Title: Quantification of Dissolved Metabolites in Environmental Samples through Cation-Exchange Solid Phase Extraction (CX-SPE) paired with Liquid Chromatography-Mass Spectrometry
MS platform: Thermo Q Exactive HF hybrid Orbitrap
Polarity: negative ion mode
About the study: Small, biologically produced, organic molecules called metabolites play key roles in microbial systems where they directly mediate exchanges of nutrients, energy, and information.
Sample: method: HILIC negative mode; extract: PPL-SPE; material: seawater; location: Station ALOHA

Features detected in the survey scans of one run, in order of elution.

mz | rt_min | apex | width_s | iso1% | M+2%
129.055 | 11.16 | 7.0e4 | 88 | - | -
242.068 | 11.16 | 4.5e4 | 15 | - | -
258.922 | 11.16 | 3.9e4 | 33 | - | -
164.057 | 11.16 | 3.8e4 | 24 | - | -
116.024 | 11.17 | 1.5e5 | 16 | - | -
200.057 | 11.17 | 6.9e4 | 42 | - | -
339.905 | 11.17 | 6.9e4 | 43 | - | -
142.040 | 11.17 | 6.5e4 | 41 | - | -
231.051 | 11.17 | 6.3e4 | 25 | - | -
123.067 | 11.17 | 4.1e4 | 17 | - | -
124.001 | 11.17 | 4.1e4 | 37 | - | -
131.043 | 11.17 | 3.9e4 | 14 | - | -
292.892 | 11.19 | 1.4e5 | 82 | - | -
158.055 | 11.19 | 4.5e4 | 47 | - | -
293.892 | 11.19 | 4.4e4 | 33 | - | -
244.084 | 11.22 | 4.6e4 | 26 | - | -
117.020 | 11.22 | 3.7e4 | 15 | - | -
136.936 | 11.25 | 6.8e4 | 74 | - | -
213.040 | 11.25 | 4.7e4 | 38 | - | -
227.398 | 11.25 | 3.7e4 | 27 | - | -
61.001 | 11.27 | 2.4e5 | 8 | - | -
310.903 | 11.27 | 1.6e5 | 67 | - | -
216.922 | 11.27 | 5.9e4 | 12 | - | -
145.983 | 11.27 | 4.7e4 | 54 | - | -
114.935 | 11.29 | 1.2e5 | 5 | - | -
61.017 | 11.32 | 2.0e5 | 5 | - | -
114.935 | 11.33 | 1.2e5 | 4 | - | -
297.154 | 11.33 | 3.8e4 | 75 | - | -
61.018 | 11.35 | 7.5e4 | 7 | - | -
167.053 | 11.35 | 5.2e4 | 30 | - | -
241.072 | 11.38 | 3.9e4 | 22 | - | -
114.935 | 11.42 | 1.2e5 | 13 | - | -
203.056 | 11.46 | 1.2e5 | 41 | - | -
373.024 | 11.46 | 1.1e5 | 14 | - | -
61.002 | 11.48 | 1.2e5 | 7 | - | -
61.027 | 11.50 | 6.6e4 | 29 | - | -
139.032 | 11.50 | 4.7e4 | 32 | - | -
212.132 | 11.51 | 6.5e4 | 35 | - | -
126.030 | 11.53 | 5.8e4 | 16 | - | -
93.020 | 11.53 | 4.4e4 | 17 | - | -
220.084 | 11.53 | 3.9e4 | 28 | - | -
139.006 | 11.54 | 1.5e5 | 23 | - | -
151.062 | 11.54 | 6.4e4 | 13 | - | -
94.040 | 11.54 | 5.1e4 | 17 | - | -
176.046 | 11.54 | 4.4e4 | 46 | - | -
173.046 | 11.56 | 1.8e5 | 82 | - | -
185.083 | 11.56 | 1.4e5 | 10 | - | -
69.008 | 11.56 | 1.3e5 | 13 | - | -
160.062 | 11.56 | 8.3e4 | 11 | - | -
138.030 | 11.56 | 7.3e4 | 13 | - | -
115.014 | 11.56 | 4.7e4 | 17 | - | -
257.116 | 11.56 | 4.5e4 | 15 | - | -
97.003 | 11.56 | 4.3e4 | 38 | - | -
119.043 | 11.56 | 3.9e4 | 15 | - | -
143.035 | 11.58 | 6.0e4 | 9 | - | -
168.058 | 11.58 | 3.9e4 | 35 | - | -
113.023 | 11.58 | 3.8e4 | 64 | - | -
199.074 | 11.59 | 7.2e4 | 16 | - | -
259.083 | 11.59 | 4.8e4 | 24 | - | -
108.044 | 11.59 | 4.5e4 | 13 | - | -
170.046 | 11.59 | 4.2e4 | 22 | - | -
132.039 | 11.59 | 4.2e4 | 43 | - | -
252.101 | 11.59 | 3.8e4 | 17 | - | -
237.090 | 11.61 | 7.6e4 | 11 | - | -
171.030 | 11.61 | 6.7e4 | 18 | - | -
146.055 | 11.61 | 6.5e4 | 23 | - | -
155.036 | 11.61 | 5.5e4 | 24 | - | -
240.089 | 11.61 | 4.5e4 | 23 | - | -
61.001 | 11.63 | 2.3e5 | 7 | - | -
139.937 | 11.63 | 4.6e4 | 22 | - | -
111.008 | 11.63 | 3.7e4 | 69 | - | -
141.000 | 11.66 | 1.0e5 | 216 | - | -
251.105 | 11.66 | 4.8e4 | 31 | - | -
199.062 | 11.67 | 6.9e4 | 20 | - | -
169.051 | 11.67 | 6.6e4 | 13 | - | -
201.089 | 11.67 | 5.1e4 | 20 | - | -
164.065 | 11.67 | 4.2e4 | 37 | - | -
108.032 | 11.67 | 4.2e4 | 15 | - | -
119.035 | 11.67 | 4.0e4 | 23 | - | -
122.024 | 11.69 | 3.8e4 | 35 | - | -
139.006 | 11.71 | 1.4e5 | 8 | - | -
206.163 | 11.71 | 4.4e4 | 64 | - | -
233.067 | 11.71 | 3.8e4 | 25 | - | -
80.011 | 11.72 | 2.2e5 | 722 | - | -
228.051 | 11.72 | 3.7e4 | 7 | - | -
212.018 | 11.74 | 5.6e4 | 55 | - | -
219.088 | 11.74 | 3.7e4 | 38 | - | -
211.912 | 11.75 | 4.4e4 | 24 | - | -
94.931 | 11.75 | 4.3e4 | 23 | - | -
61.017 | 11.77 | 1.6e5 | 15 | - | -
268.902 | 11.79 | 4.3e4 | 43 | - | -
61.017 | 11.80 | 2.4e5 | 15 | - | -
341.110 | 11.80 | 1.2e5 | 42 | 17 | -
61.027 | 11.80 | 6.5e4 | 37 | - | -
94.997 | 11.80 | 4.6e4 | 12 | - | -
112.014 | 11.80 | 3.9e4 | 18 | - | -
139.006 | 11.82 | 1.4e5 | 10 | - | -
93.017 | 11.82 | 3.9e4 | 19 | - | -
113.060 | 11.82 | 3.9e4 | 90 | - | -
114.935 | 11.84 | 1.2e5 | 22 | - | -
353.150 | 11.85 | 8.1e4 | 11 | - | -
146.045 | 11.87 | 4.5e4 | 14 | - | -
117.020 | 11.88 | 4.8e4 | 8 | - | -
223.074 | 11.88 | 4.7e4 | 18 | - | -
158.055 | 11.88 | 4.7e4 | 9 | - | -
230.068 | 11.88 | 4.3e4 | 32 | - | -
187.073 | 11.88 | 3.9e4 | 60 | - | -
115.014 | 11.90 | 4.0e4 | 15 | - | -
252.101 | 11.90 | 3.8e4 | 11 | - | -
61.003 | 11.92 | 5.9e4 | 19 | - | -
61.005 | 11.92 | 4.0e4 | 10 | - | -
148.062 | 11.92 | 3.9e4 | 8 | - | -
88.039 | 11.92 | 3.8e4 | 11 | - | -
212.019 | 12.00 | 5.4e4 | 23 | - | -
234.922 | 12.01 | 1.0e5 | 55 | - | -
136.936 | 12.01 | 6.5e4 | 64 | - | -
74.961 | 12.01 | 3.9e4 | 50 | - | -
114.935 | 12.05 | 1.0e5 | 7 | - | -
310.903 | 12.08 | 1.3e5 | 53 | - | -
292.892 | 12.08 | 1.2e5 | 57 | - | -
212.016 | 12.08 | 4.9e4 | 12 | - | -
132.029 | 12.11 | 5.7e4 | 23 | - | -
234.933 | 12.13 | 7.9e4 | 25 | - | -
61.027 | 12.13 | 5.3e4 | 12 | - | -
256.915 | 12.13 | 4.5e4 | 26 | - | -
139.975 | 12.13 | 4.5e4 | 175 | - | -
194.940 | 12.14 | 1.6e5 | 66 | - | -
322.887 | 12.14 | 6.9e4 | 34 | - | -
227.400 | 12.14 | 4.0e4 | 18 | - | -
94.997 | 12.16 | 5.5e4 | 96 | - | -
152.035 | 12.16 | 4.4e4 | 40 | - | -
92.927 | 12.16 | 4.2e4 | 68 | - | -
160.070 | 12.16 | 4.1e4 | 13 | - | -
139.006 | 12.18 | 1.4e5 | 27 | - | -
212.132 | 12.18 | 5.0e4 | 39 | - | -
76.987 | 12.19 | 6.3e4 | 11 | - | -
300.905 | 12.19 | 5.6e4 | 23 | - | -
153.030 | 12.19 | 5.0e4 | 55 | - | -
108.045 | 12.19 | 4.4e4 | 35 | - | -
97.003 | 12.19 | 4.3e4 | 22 | - | -
78.958 | 12.19 | 4.2e4 | 36 | - | -
111.008 | 12.19 | 4.0e4 | 28 | - | -
61.001 | 12.21 | 2.2e5 | 10 | - | -
142.040 | 12.23 | 8.1e4 | 26 | - | -
148.062 | 12.24 | 6.2e4 | 19 | - | -
217.035 | 12.24 | 4.8e4 | 29 | - | -
213.090 | 12.28 | 9.2e4 | 7 | - | -
181.014 | 12.28 | 5.7e4 | 26 | - | -
212.016 | 12.29 | 5.0e4 | 9 | - | -
258.922 | 12.29 | 4.0e4 | 22 | - | -
229.035 | 12.31 | 3.7e4 | 20 | - | -
61.027 | 12.33 | 6.1e4 | 9 | - | -
172.051 | 12.33 | 5.7e4 | 27 | - | -
168.041 | 12.33 | 4.2e4 | 21 | - | -
170.046 | 12.33 | 4.2e4 | 20 | - | -
320.896 | 12.33 | 3.8e4 | 28 | - | -
149.083 | 12.33 | 3.8e4 | 35 | - | -
114.935 | 12.34 | 1.1e5 | 23 | - | -
159.030 | 12.34 | 9.1e4 | 23 | - | -
189.040 | 12.34 | 7.6e4 | 67 | - | -
219.089 | 12.34 | 3.7e4 | 30 | - | -
123.901 | 12.36 | 1.9e5 | 397 | - | -
187.025 | 12.39 | 4.7e4 | 30 | - | -
61.017 | 12.41 | 6.3e4 | 13 | - | -
125.899 | 12.42 | 7.5e4 | 69 | - | -
186.041 | 12.42 | 5.7e4 | 17 | - | -
116.928 | 12.44 | 2.0e5 | 23 | - | -
113.023 | 12.44 | 4.3e4 | 46 | - | -
166.014 | 12.44 | 4.1e4 | 48 | - | -
123.008 | 12.46 | 4.5e4 | 19 | - | -
94.004 | 12.52 | 1.1e5 | 14 | - | -
114.935 | 12.52 | 1.0e5 | 6 | - | -
112.014 | 12.57 | 3.7e4 | 11 | - | -
61.027 | 12.59 | 7.0e4 | 13 | - | -
121.040 | 12.61 | 1.9e5 | 13 | - | -
134.072 | 12.61 | 1.3e5 | 55 | - | -
69.008 | 12.61 | 1.3e5 | 5 | - | -
139.006 | 12.61 | 1.2e5 | 33 | - | -
177.040 | 12.61 | 8.8e4 | 48 | - | -
115.014 | 12.61 | 5.6e4 | 21 | - | -
240.089 | 12.61 | 5.1e4 | 20 | - | -
227.398 | 12.61 | 5.0e4 | 62 | - | -
218.068 | 12.61 | 4.9e4 | 27 | - | -
252.101 | 12.61 | 4.9e4 | 54 | - | -
164.065 | 12.61 | 4.6e4 | 50 | - | -
216.052 | 12.61 | 4.4e4 | 28 | - | -
158.055 | 12.61 | 4.2e4 | 37 | - | -
223.074 | 12.61 | 4.2e4 | 14 | - | -
257.116 | 12.61 | 4.0e4 | 30 | - | -
129.018 | 12.62 | 5.1e4 | 28 | - | -
388.124 | 12.64 | 1.1e5 | 11 | - | -
61.010 | 12.64 | 4.3e4 | 12 | - | -
124.001 | 12.64 | 3.9e4 | 101 | - | -
132.039 | 12.64 | 3.7e4 | 32 | - | -
374.129 | 12.65 | 4.5e4 | 11 | - | -
80.974 | 12.65 | 3.9e4 | 38 | - | -
391.124 | 12.67 | 1.9e5 | 11 | - | -
114.935 | 12.67 | 1.2e5 | 35 | - | -
397.114 | 12.67 | 9.0e4 | 13 | - | -
201.041 | 12.67 | 8.5e4 | 13 | - | -
481.096 | 12.67 | 7.7e4 | 10 | - | -
415.143 | 12.67 | 7.4e4 | 9 | - | -
351.144 | 12.67 | 4.3e4 | 13 | - | -
82.960 | 12.67 | 3.7e4 | 67 | - | -
61.002 | 12.69 | 1.6e5 | 5 | - | -
399.155 | 12.69 | 6.6e4 | 9 | - | -
61.017 | 12.72 | 1.8e5 | 10 | - | -
102.027 | 12.72 | 8.1e4 | 10 | - | -
146.046 | 12.72 | 3.7e4 | 22 | - | -
175.024 | 12.73 | 1.0e5 | 20 | - | -
120.037 | 12.73 | 8.8e4 | 12 | - | -
143.035 | 12.73 | 6.0e4 | 5 | - | -
212.132 | 12.73 | 5.0e4 | 20 | - | -
503.079 | 12.73 | 4.2e4 | 10 | - | -
227.093 | 12.73 | 3.8e4 | 14 | - | -
170.009 | 12.75 | 6.0e4 | 10 | - | -
229.072 | 12.75 | 4.0e4 | 43 | - | -
78.973 | 12.77 | 4.4e4 | 20 | - | -
192.998 | 12.78 | 7.0e4 | 11 | - | -
212.017 | 12.78 | 4.9e4 | 25 | - | -
246.100 | 12.83 | 3.9e4 | 34 | - | -
251.106 | 12.83 | 3.8e4 | 23 | - | -
94.997 | 12.83 | 3.8e4 | 8 | - | -
267.101 | 12.87 | 3.8e4 | 28 | - | -
61.002 | 12.90 | 1.2e5 | 5 | - | -
61.004 | 12.91 | 5.3e4 | 13 | - | -
246.058 | 12.91 | 3.7e4 | 63 | - | -
61.027 | 12.95 | 6.5e4 | 49 | - | -
110.071 | 12.95 | 3.7e4 | 29 | - | -
109.941 | 12.96 | 5.7e4 | 82 | - | -
139.006 | 12.98 | 1.2e5 | 16 | - | -
204.913 | 12.98 | 8.3e4 | 196 | - | -
148.952 | 13.00 | 1.1e5 | 209 | - | -
182.009 | 13.00 | 7.6e4 | 26 | - | -
125.899 | 13.00 | 6.9e4 | 60 | - | -
96.987 | 13.00 | 4.1e4 | 23 | - | -
210.041 | 13.01 | 2.0e5 | 11 | - | -
145.014 | 13.01 | 4.0e4 | 26 | - | -
212.020 | 13.03 | 4.9e4 | 4 | - | -
123.067 | 13.06 | 3.8e4 | 43 | - | -
300.905 | 13.08 | 3.8e4 | 68 | - | -
61.002 | 13.13 | 2.2e5 | 5 | - | -
191.020 | 13.13 | 3.8e4 | 33 | - | -
61.017 | 13.14 | 9.8e4 | 17 | - | -
188.939 | 13.16 | 2.6e5 | 205 | - | -
212.017 | 13.16 | 5.1e4 | 8 | - | -
93.017 | 13.16 | 4.2e4 | 19 | - | -
227.401 | 13.16 | 4.0e4 | 25 | - | -
61.115 | 13.18 | 2.0e5 | 23 | - | -
210.059 | 13.18 | 1.8e5 | 27 | 23 | -
114.019 | 13.18 | 1.5e5 | 55 | - | -
108.056 | 13.18 | 1.4e5 | 29 | - | -
84.027 | 13.18 | 6.8e4 | 15 | - | -
68.024 | 13.18 | 6.1e4 | 5 | - | -
212.876 | 13.18 | 5.8e4 | 22 | - | -
131.044 | 13.18 | 5.8e4 | 8 | - | -
211.278 | 13.18 | 5.6e4 | 15 | - | -
125.071 | 13.18 | 4.9e4 | 9 | - | -
115.050 | 13.18 | 4.7e4 | 69 | - | -
168.041 | 13.18 | 4.4e4 | 24 | - | -
244.084 | 13.18 | 4.2e4 | 16 | - | -
112.003 | 13.18 | 4.1e4 | 40 | - | -
61.010 | 13.18 | 4.0e4 | 30 | - | -
158.055 | 13.18 | 3.9e4 | 30 | - | -
65.997 | 13.19 | 2.6e5 | 8 | - | -
78.918 | 13.19 | 1.6e5 | 103 | - | -
212.132 | 13.19 | 6.6e4 | 26 | - | -
218.105 | 13.19 | 4.9e4 | 19 | - | -
240.901 | 13.19 | 4.3e4 | 11 | - | -
76.990 | 13.19 | 3.7e4 | 31 | - | -
84.044 | 13.21 | 5.5e4 | 13 | - | -
227.105 | 13.21 | 5.4e4 | 15 | - | -
207.088 | 13.21 | 4.9e4 | 15 | - | -
108.019 | 13.23 | 2.4e5 | 13 | - | -
149.046 | 13.23 | 2.2e5 | 9 | - | -
121.040 | 13.23 | 2.1e5 | 18 | - | -
190.073 | 13.23 | 1.9e5 | 9 | - | -
214.081 | 13.23 | 1.8e5 | 636 | - | -
67.029 | 13.23 | 1.6e5 | 16 | - | -
111.019 | 13.23 | 1.4e5 | 26 | - | -
185.083 | 13.23 | 1.3e5 | 15 | - | -
161.083 | 13.23 | 1.1e5 | 24 | - | -
108.039 | 13.23 | 1.1e5 | 31 | - | -
114.935 | 13.23 | 1.0e5 | 10 | - | -
133.059 | 13.23 | 1.0e5 | 28 | - | -
135.067 | 13.23 | 1.0e5 | 8 | - | -
158.046 | 13.23 | 9.9e4 | 9 | - | -
94.004 | 13.23 | 9.9e4 | 6 | - | -
146.055 | 13.23 | 8.7e4 | 6 | - | -
179.057 | 13.23 | 7.6e4 | 8 | - | -
76.003 | 13.23 | 7.5e4 | 12 | - | -
79.029 | 13.23 | 7.1e4 | 13 | - | -
137.046 | 13.23 | 6.5e4 | 9 | - | -
76.987 | 13.23 | 6.2e4 | 16 | - | -
211.074 | 13.23 | 6.0e4 | 23 | - | -
61.036 | 13.23 | 5.5e4 | 56 | - | -
232.084 | 13.23 | 4.5e4 | 10 | - | -
141.066 | 13.23 | 4.4e4 | 14 | - | -
97.003 | 13.23 | 4.3e4 | 19 | - | -
138.940 | 13.23 | 4.3e4 | 56 | - | -
240.089 | 13.23 | 4.2e4 | 27 | - | -
96.019 | 13.23 | 4.1e4 | 19 | - | -
192.077 | 13.23 | 3.8e4 | 12 | - | -
103.003 | 13.24 | 2.4e5 | 32 | - | -
166.062 | 13.24 | 1.1e5 | 52 | - | -
166.022 | 13.24 | 6.7e4 | 36 | - | -
117.020 | 13.24 | 5.6e4 | 9 | - | -
139.006 | 13.27 | 9.7e4 | 9 | - | -
115.003 | 13.29 | 1.7e5 | 32 | - | -
212.019 | 13.32 | 6.3e4 | 5 | - | -
135.019 | 13.32 | 4.4e4 | 7 | - | -
163.024 | 13.36 | 9.0e4 | 33 | - | -
119.946 | 13.37 | 4.7e4 | 85 | - | -
61.004 | 13.37 | 4.5e4 | 12 | - | -
61.027 | 13.41 | 5.6e4 | 18 | - | -
166.957 | 13.42 | 1.3e5 | 225 | - | -
146.965 | 13.42 | 1.1e5 | 98 | - | -
400.869 | 13.42 | 1.1e5 | 102 | - | -
350.871 | 13.42 | 5.8e4 | 59 | - | -
212.131 | 13.42 | 5.6e4 | 12 | - | -
227.397 | 13.42 | 4.2e4 | 38 | - | -
108.045 | 13.44 | 4.9e4 | 27 | - | -
294.904 | 13.46 | 2.0e5 | 107 | - | -
125.899 | 13.46 | 6.3e4 | 20 | - | -
416.843 | 13.46 | 4.9e4 | 29 | - | -
244.906 | 13.47 | 9.2e4 | 59 | - | -
440.861 | 13.47 | 4.7e4 | 35 | - | -
61.010 | 13.47 | 3.7e4 | 22 | - | -
212.016 | 13.49 | 5.2e4 | 11 | - | -
217.072 | 13.50 | 8.3e4 | 13 | - | -
240.089 | 13.50 | 5.5e4 | 12 | - | -
170.046 | 13.50 | 4.4e4 | 35 | - | -
244.084 | 13.50 | 4.3e4 | 22 | - | -
257.116 | 13.52 | 4.0e4 | 17 | - | -
252.101 | 13.52 | 3.9e4 | 43 | - | -
381.204 | 13.52 | 3.9e4 | 24 | - | -
251.106 | 13.52 | 3.7e4 | 20 | - | -
334.897 | 13.54 | 1.6e5 | 106 | - | -
114.935 | 13.54 | 1.0e5 | 18 | - | -
310.878 | 13.56 | 6.5e4 | 100 | - | -
152.986 | 13.56 | 5.8e4 | 16 | - | -
212.133 | 13.56 | 5.3e4 | 83 | - | -
117.020 | 13.56 | 4.9e4 | 9 | - | -
226.074 | 13.57 | 6.6e4 | 12 | - | -
94.040 | 13.57 | 5.8e4 | 10 | - | -
219.089 | 13.57 | 4.8e4 | 44 | - | -
153.030 | 13.57 | 4.7e4 | 16 | - | -
147.056 | 13.57 | 4.7e4 | 13 | - | -
189.041 | 13.57 | 4.4e4 | 9 | - | -
164.057 | 13.57 | 4.2e4 | 12 | - | -
257.940 | 13.57 | 4.0e4 | 16 | - | -
212.019 | 13.59 | 5.1e4 | 17 | - | -
122.035 | 13.64 | 2.7e5 | 4 | - | -
144.975 | 13.67 | 1.0e5 | 226 | - | -
148.113 | 13.67 | 3.9e4 | 39 | - | -
268.925 | 13.70 | 8.0e4 | 99 | - | -
125.899 | 13.70 | 5.3e4 | 5 | - | -
139.006 | 13.79 | 1.0e5 | 30 | - | -
61.027 | 13.79 | 5.4e4 | 26 | - | -
211.912 | 13.79 | 3.8e4 | 24 | - | -
220.084 | 13.79 | 3.7e4 | 40 | - | -
281.052 | 13.80 | 6.5e4 | 20 | - | -
110.939 | 13.80 | 6.4e4 | 40 | - | -
223.074 | 13.80 | 4.3e4 | 8 | - | -
227.031 | 13.83 | 8.9e4 | 11 | - | -
61.003 | 13.83 | 7.1e4 | 23 | - | -
180.926 | 13.83 | 4.7e4 | 28 | - | -
136.942 | 13.88 | 8.8e4 | 27 | - | -
312.902 | 13.88 | 4.1e4 | 57 | - | -
172.970 | 13.90 | 4.1e4 | 9 | - | -
61.018 | 13.92 | 1.0e5 | 19 | - | -
134.972 | 13.93 | 3.9e4 | 22 | - | -
112.051 | 13.93 | 3.7e4 | 21 | - | -
180.958 | 14.00 | 7.8e4 | 108 | - | -
61.017 | 14.02 | 2.3e5 | 4 | - | -
182.047 | 14.02 | 5.7e4 | 10 | - | -
218.068 | 14.02 | 3.9e4 | 30 | - | -
120.032 | 14.02 | 3.7e4 | 12 | - | -
135.030 | 14.10 | 7.0e4 | 20 | - | -
244.084 | 14.10 | 4.6e4 | 18 | - | -
61.010 | 14.10 | 4.3e4 | 45 | - | -
230.068 | 14.10 | 3.7e4 | 14 | - | -
74.993 | 14.18 | 2.0e5 | 178 | - | -
197.083 | 14.18 | 4.9e4 | 16 | - | -
253.085 | 14.18 | 3.9e4 | 27 | - | -
168.041 | 14.18 | 3.8e4 | 8 | - | -
149.009 | 14.25 | 1.6e5 | 60 | - | -
61.002 | 14.26 | 1.3e5 | 3 | - | -
116.959 | 14.26 | 6.7e4 | 58 | - | -
125.899 | 14.33 | 6.5e4 | 51 | - | -
61.004 | 14.36 | 4.5e4 | 18 | - | -
246.930 | 14.38 | 7.2e4 | 98 | - | -
212.016 | 14.38 | 4.4e4 | 18 | - | -
135.019 | 14.39 | 7.6e4 | 14 | - | -
76.987 | 14.39 | 7.4e4 | 9 | - | -
93.028 | 14.39 | 3.8e4 | 29 | - | -
68.024 | 14.41 | 4.1e4 | 19 | - | -
231.088 | 14.46 | 7.4e4 | 10 | - | -
121.040 | 14.47 | 2.5e5 | 39 | - | -
146.035 | 14.47 | 1.5e5 | 34 | - | -
